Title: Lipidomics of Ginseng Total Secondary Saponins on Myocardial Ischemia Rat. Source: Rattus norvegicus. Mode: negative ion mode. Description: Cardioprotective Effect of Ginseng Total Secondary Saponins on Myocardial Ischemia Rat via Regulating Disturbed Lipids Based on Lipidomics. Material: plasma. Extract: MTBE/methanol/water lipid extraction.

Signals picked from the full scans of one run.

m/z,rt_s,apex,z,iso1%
772.325,533,2.1e3,-,-
643.311,533,1.5e3,-,-
704.337,534,7.5e3,1,27
628.318,534,2.0e3,-,-
721.328,534,1.6e3,-,-
904.576,535,2.0e3,-,-
568.558,535,1.4e3,-,-
508.333,536,4.3e3,-,-
568.037,536,9.8e2,-,-
626.321,537,5.7e3,-,-
653.340,537,4.3e3,-,-
829.559,537,2.7e3,-,-
855.584,537,2.2e3,-,-
791.491,538,5.6e3,-,-
601.393,538,2.5e3,-,-
716.475,541,6.4e3,-,-
652.324,541,5.9e3,-,-
627.409,541,4.3e3,-,-
828.555,542,5.6e3,-,-
949.672,542,3.2e3,-,-
607.373,542,2.5e3,-,-
602.387,542,2.1e3,-,-
569.453,542,9.3e2,-,-
620.324,543,2.8e3,-,-
480.303,543,2.3e3,-,-
1149.687,544,1.7e3,-,-
653.327,544,1.6e3,-,-
1109.721,545,6.0e3,-,-
568.294,546,7.4e3,1,44
568.267,546,6.4e3,-,-
568.251,546,4.9e3,3,55
568.217,546,4.3e3,3,84
568.228,546,4.1e3,3,60
568.637,546,3.8e3,-,-
545.873,546,3.5e3,-,-
569.405,546,3.5e3,-,-
1091.885,546,3.1e3,-,-
568.137,546,3.0e3,-,-
568.164,546,2.7e3,3,140
568.615,546,2.7e3,-,-
